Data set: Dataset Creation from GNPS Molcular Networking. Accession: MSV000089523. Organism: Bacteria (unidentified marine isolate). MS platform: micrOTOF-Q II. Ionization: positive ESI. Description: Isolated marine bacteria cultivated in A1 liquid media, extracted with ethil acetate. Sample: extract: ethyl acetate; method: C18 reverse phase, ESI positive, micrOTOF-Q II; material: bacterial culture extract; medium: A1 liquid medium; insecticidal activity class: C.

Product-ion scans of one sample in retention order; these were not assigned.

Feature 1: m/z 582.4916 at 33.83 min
strong (>30%): 301.272 582.491
medium (5-30%): 302.279 359.313
weak (<5%): 319.283 360.315 417.352

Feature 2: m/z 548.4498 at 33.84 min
strong (>30%): 298.347 309.277
medium (5-30%): 130.158 296.331 299.352 310.281 548.446

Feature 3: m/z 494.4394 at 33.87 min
strong (>30%): 97.096 285.272 309.218 343.310
medium (5-30%): 131.103 149.039 234.957 283.239 286.296 297.223 301.297 344.343 376.226 401.366 443.444 475.365 477.395 492.371

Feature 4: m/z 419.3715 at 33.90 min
strong (>30%): 107.070 130.129 193.158 201.000 280.230 288.068 296.209 353.378 357.074 365.321 366.282
medium (5-30%): 201.078 362.319

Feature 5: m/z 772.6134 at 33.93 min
strong (>30%): 772.610
medium (5-30%): 336.747 765.769
weak (<5%): 118.099 319.288 321.743 322.243 343.752 344.258 386.350 407.329 445.183 451.363 479.387 509.450 531.361 648.467 706.469

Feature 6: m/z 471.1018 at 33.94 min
strong (>30%): 471.105
medium (5-30%): 286.034 309.047
weak (<5%): 94.061 116.054 276.907 278.102 283.175 288.030 327.146 356.060 395.165 412.408 429.343 446.154 457.400 465.177 469.350

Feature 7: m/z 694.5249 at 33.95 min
strong (>30%): 115.075 117.092 291.215 309.279 311.308 349.267 387.241 407.290 408.288 465.336 563.363 692.594
medium (5-30%): 299.734 350.255 369.381 371.231 445.284 447.276

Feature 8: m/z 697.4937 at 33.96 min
strong (>30%): 115.074 117.085 273.171 291.203 309.268 311.298 371.238 407.289 408.296 445.280 447.289 465.335 563.357 677.454 680.503 683.529 694.509 697.501

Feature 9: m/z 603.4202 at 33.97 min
strong (>30%): 603.423
medium (5-30%): 101.062 273.189 283.287 601.465
weak (<5%): 289.093 293.218 302.250 304.227 327.256 339.224 339.721 364.168 457.321 467.343 476.426 583.527 601.658

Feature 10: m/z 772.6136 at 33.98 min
strong (>30%): 772.609
weak (<5%): 105.071 117.094 262.722 278.210 291.209 292.706 299.725 301.338 314.243 321.731 322.236 326.224 409.812 418.790 451.356 648.408 649.393

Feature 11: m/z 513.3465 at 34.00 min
strong (>30%): 289.098 457.285 513.352
medium (5-30%): 105.068 290.097 345.165 401.227 458.292 471.111 510.387 511.383
weak (<5%): 283.172 327.206 459.294 473.098 474.101 495.399 509.369

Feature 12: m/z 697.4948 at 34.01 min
strong (>30%): 115.078 117.088 291.216 299.733 302.214 309.267 311.309 369.366 389.250 407.304 429.290 503.319 505.337 561.365 563.359 622.427 677.432 679.480

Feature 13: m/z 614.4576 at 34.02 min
strong (>30%): 101.069 102.124
medium (5-30%): 103.126 269.206 280.194 612.496
weak (<5%): 117.076 130.157 367.234 415.257 596.477

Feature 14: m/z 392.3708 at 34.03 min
strong (>30%): 285.279 343.323 344.319 375.349
medium (5-30%): 89.046 90.898 111.114 117.092 121.100 123.112 127.148 147.146 168.113 201.188 286.271 287.276 305.153 377.325

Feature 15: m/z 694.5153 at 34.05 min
strong (>30%): 115.077 117.086 291.216 349.263 369.377 407.302 679.461
medium (5-30%): 271.220 273.184 309.284 311.295 331.221 371.238 447.300 465.341 563.367 614.442 691.487

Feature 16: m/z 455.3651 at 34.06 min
strong (>30%): 455.368
medium (5-30%): 453.355
weak (<5%): 117.090 130.059 147.104 273.850 277.177 329.232 348.220 371.173 371.351 372.182 373.171 389.240 422.111 435.370 453.062 453.721

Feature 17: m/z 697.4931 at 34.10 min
strong (>30%): 117.088 273.190 291.217 309.270 311.292 407.293 447.292 465.338
medium (5-30%): 115.076 272.183 313.195 371.231 445.273 505.346 603.402 677.439 679.456 695.481

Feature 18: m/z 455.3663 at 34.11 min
strong (>30%): 455.368
medium (5-30%): 453.350
weak (<5%): 149.132 345.140 370.172 371.167 412.041 439.289 452.994

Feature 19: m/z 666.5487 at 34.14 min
strong (>30%): 145.122 289.232 311.290 434.351 505.344 649.501
medium (5-30%): 127.113 291.228 302.211 327.197 338.117 361.301 367.266 411.322 429.266 621.439 648.510 664.482

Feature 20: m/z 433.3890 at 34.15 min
strong (>30%): 283.262 431.428
medium (5-30%): 133.088 190.034 272.278 283.092 284.268 286.114 288.104 295.222 310.103 389.332 392.444 394.293 397.323 409.132 415.249 418.365

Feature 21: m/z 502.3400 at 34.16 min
strong (>30%): 499.392 500.401
medium (5-30%): 102.126 278.099 309.271 390.214 391.216 431.264 446.280 447.267 460.121
weak (<5%): 98.982 335.154 400.319 485.337

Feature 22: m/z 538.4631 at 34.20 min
strong (>30%): 315.289 538.465
medium (5-30%): 97.096 131.100 316.292 327.201 373.324 536.609
weak (<5%): 257.242 317.289 432.370

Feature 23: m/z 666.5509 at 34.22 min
strong (>30%): 145.121 289.275 311.297 331.200 447.286 649.511 663.448
medium (5-30%): 97.089 99.085 273.171 310.705 341.373 375.204 392.262 433.254 433.354 540.410 547.814

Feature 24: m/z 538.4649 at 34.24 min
strong (>30%): 315.290 316.292 538.468
medium (5-30%): 131.104 257.244 373.330 374.327
weak (<5%): 111.111

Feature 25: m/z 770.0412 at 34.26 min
strong (>30%): 133.082 307.268 341.350 761.512 767.541 768.475 770.036
medium (5-30%): 327.190 344.754 363.814 369.227 397.229 622.178 719.563 737.584 755.587 761.039 766.518

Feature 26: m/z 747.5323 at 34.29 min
strong (>30%): 341.335 342.191 386.378 427.309 547.315 739.030 745.612 747.536
medium (5-30%): 117.088 272.176 296.175 314.234 378.295 404.774 441.262 474.425 740.459 744.578

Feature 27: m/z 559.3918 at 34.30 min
strong (>30%): 559.394
medium (5-30%): 557.444
weak (<5%): 128.100 130.155 266.112 270.019 323.066 328.257 333.333 343.180 364.070 371.229 402.318 408.063 476.137 518.546 541.359 556.421

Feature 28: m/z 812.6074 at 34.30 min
strong (>30%): 199.163 307.256 309.181 314.718 333.767 369.294 386.262 405.759 441.257 476.388 501.365 549.336 562.573 622.201 791.403 799.637 800.368 812.607

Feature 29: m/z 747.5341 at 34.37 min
strong (>30%): 745.586 747.540
medium (5-30%): 273.716 276.220 292.216 295.680 313.742 341.335 353.204 377.819 385.361 399.799 429.372 441.260 535.419 727.526 739.531 744.595

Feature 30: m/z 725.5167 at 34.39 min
strong (>30%): 133.088 385.366 717.010 717.513 725.519
medium (5-30%): 117.087 265.157 301.281 341.336 355.797 378.293 386.365 447.368 556.275 566.851 590.857 722.491 723.581

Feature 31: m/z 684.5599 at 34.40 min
strong (>30%): 684.561
medium (5-30%): 301.273
weak (<5%): 104.034 275.212 284.228 292.717 297.268 323.230 345.294 403.351 421.343 429.409 496.266 505.362 664.620 677.461 682.454 682.556

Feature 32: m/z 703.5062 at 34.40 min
strong (>30%): 117.088 133.085 254.141 296.200 339.714 341.343 353.220 355.787 377.797 378.309 385.359 503.306 694.987 695.480 697.961 700.479 700.944 701.523

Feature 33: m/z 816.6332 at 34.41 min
strong (>30%): 99.076 257.075 286.208 307.251 313.741 329.319 335.739 357.819 379.785 423.788 440.307 454.245 457.371 520.365 523.388 568.364 635.353 694.933

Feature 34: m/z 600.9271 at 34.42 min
strong (>30%): 117.087 269.241 287.192 316.703 329.313 339.222 353.228 415.241 429.278 430.269 491.313 505.323 514.319 527.352 545.354 563.351 583.427 598.379

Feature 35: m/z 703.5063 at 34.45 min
strong (>30%): 133.083 341.342 694.994 695.483 696.002 700.561 701.547 703.501
medium (5-30%): 113.057 295.693 309.200 314.245 356.300 385.364 386.357 422.327 529.338 700.970

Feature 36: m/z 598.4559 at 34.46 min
strong (>30%): 97.061 117.086 309.245 329.314 331.240 349.255 415.257 429.277 471.262 563.371 579.456 596.529
medium (5-30%): 115.067 271.277 353.223 371.252 469.308 487.319

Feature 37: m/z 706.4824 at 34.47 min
strong (>30%): 115.085 290.167 295.685 299.728 309.197 314.742 317.200 326.201 358.262 372.791 377.215 385.371 397.234 516.342 536.466 596.488 703.518 704.517

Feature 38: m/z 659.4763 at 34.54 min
strong (>30%): 133.080 265.162 283.174 295.697 297.307 309.193 311.289 341.341 342.336 377.794 378.312 385.359 459.284 503.302 650.972 651.474 653.931 657.491

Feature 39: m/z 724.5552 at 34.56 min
strong (>30%): 724.552
medium (5-30%): 101.060 115.072 301.273 309.205 721.509 722.515
weak (<5%): 109.097 133.092 271.225 300.234 311.764 328.200 341.322 389.257 464.320 621.421 711.581

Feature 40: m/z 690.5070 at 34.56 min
strong (>30%): 690.515
medium (5-30%): 291.204
weak (<5%): 113.055 280.196 295.203 295.716 324.221 407.302 425.305 465.319 483.345 500.368 535.309 639.447 647.440 683.406 688.793 688.932

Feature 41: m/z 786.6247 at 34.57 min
strong (>30%): 786.620
medium (5-30%): 103.069 117.089 133.099 278.708 285.278 287.264 288.270 295.072 300.227 329.327 350.747 483.288 565.389 574.327 770.580 771.586 772.621

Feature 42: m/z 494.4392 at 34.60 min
strong (>30%): 329.305 387.341 494.438
medium (5-30%): 97.098 111.110 117.086 130.057 158.073 285.282 330.302 331.319 388.345 477.443
weak (<5%): 113.135 141.166 347.319 375.212

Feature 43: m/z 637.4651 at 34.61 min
strong (>30%): 265.160 341.340 353.212 397.235 635.433
medium (5-30%): 133.090 254.142 297.313 298.159 314.740 315.284 342.347 380.279 385.368 463.259 502.815 623.497 634.450

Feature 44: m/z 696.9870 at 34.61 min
strong (>30%): 115.072 117.086 273.189 291.227 309.264 331.214 389.257 407.293 447.299 487.313 505.330 506.332 563.372 621.418 679.461
medium (5-30%): 302.201 349.254 622.405

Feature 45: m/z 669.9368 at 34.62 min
strong (>30%): 133.086 262.131 273.271 287.261 307.254 309.280 312.296 325.307 341.272 395.302 397.232 467.111 505.372 529.379 530.392 655.503 667.395 667.585

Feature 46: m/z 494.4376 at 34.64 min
strong (>30%): 329.305 494.438
medium (5-30%): 97.097 125.134 131.103 158.054 285.275 286.280 330.311 347.318 387.344 388.348 477.418
weak (<5%): 130.060 133.085 331.309

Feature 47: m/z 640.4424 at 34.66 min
strong (>30%): 89.056 133.088 276.148 301.271 309.190 341.336 353.213 386.377 421.243 422.260 623.504 638.497
medium (5-30%): 117.080 327.200 385.366 447.385 613.340 631.443

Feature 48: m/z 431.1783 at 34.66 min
strong (>30%): 415.147 431.180
medium (5-30%): 399.116 401.147 416.159 429.313
weak (<5%): 99.035 107.091 366.071 374.117 400.122 402.129 417.124 429.446

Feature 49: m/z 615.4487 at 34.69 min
strong (>30%): 133.083 292.099 294.205 294.724 309.188 341.337 342.347 353.213 377.222 385.362 415.254 472.293 573.335 606.950
medium (5-30%): 265.168 297.324 329.206 463.241

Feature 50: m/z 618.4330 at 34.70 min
strong (>30%): 133.084 254.137 265.176 276.162 294.202 311.314 333.190 341.345 353.210 377.208 380.274 397.248 421.227 613.354 616.443
medium (5-30%): 338.250 385.365 538.413

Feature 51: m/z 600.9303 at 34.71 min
strong (>30%): 117.093 313.209 331.230 371.241 372.230 389.259 411.263 415.254 447.298 527.364 598.410 598.885 599.424
medium (5-30%): 291.218 353.249 505.412 581.451 598.634

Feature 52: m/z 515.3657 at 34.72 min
strong (>30%): 513.405 515.370
medium (5-30%): 476.108
weak (<5%): 97.054 101.069 105.061 109.123 260.131 310.786 326.165 327.216 430.280 431.238 448.351 460.008 473.095 477.298 512.491

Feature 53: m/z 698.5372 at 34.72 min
strong (>30%): 117.089 302.205 389.250 447.293 448.296 505.328 563.361 621.411 622.411 679.459 698.546
medium (5-30%): 273.182 331.216 506.335 561.346 680.464 681.515 696.987

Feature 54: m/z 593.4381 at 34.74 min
strong (>30%): 133.085 283.175 341.337 385.371 569.311 591.388
medium (5-30%): 102.121 130.157 276.198 298.332 309.215 397.241 398.253 406.242 491.455 503.298 547.339 573.366

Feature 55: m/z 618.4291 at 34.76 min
strong (>30%): 111.134 133.094 265.160 309.198 311.286 314.236 333.186 341.333 354.219 355.227 385.364 480.387 615.436 616.435 618.432
medium (5-30%): 472.295 477.253 609.387

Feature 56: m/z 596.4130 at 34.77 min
strong (>30%): 115.068 117.089 133.081 269.240 309.188 333.188 336.244 341.343 377.220 378.229 419.222 421.243 425.351 481.252 483.336 579.490 594.351 596.416

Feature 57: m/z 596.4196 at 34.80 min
strong (>30%): 117.104 133.080 291.211 333.181 341.340 385.372 525.282 569.314 594.345
medium (5-30%): 89.063 131.067 313.319 389.319 419.218 441.281 523.282 579.463 593.343

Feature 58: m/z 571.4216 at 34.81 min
strong (>30%): 117.087 133.096 309.183 327.188 333.186 353.203 361.215 371.229 372.238 377.219 384.241 385.366 485.324 501.329 513.413 547.335 569.404 569.798

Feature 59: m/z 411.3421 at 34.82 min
strong (>30%): 411.344
medium (5-30%): 126.032 371.159 409.300
weak (<5%): 119.083 127.037 128.032 346.268 349.274 369.722 372.153 408.306

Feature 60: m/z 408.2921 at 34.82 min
strong (>30%): 408.290
medium (5-30%): 126.037
weak (<5%): 97.013 98.001 99.018 105.067 127.037 128.030 146.020 406.316
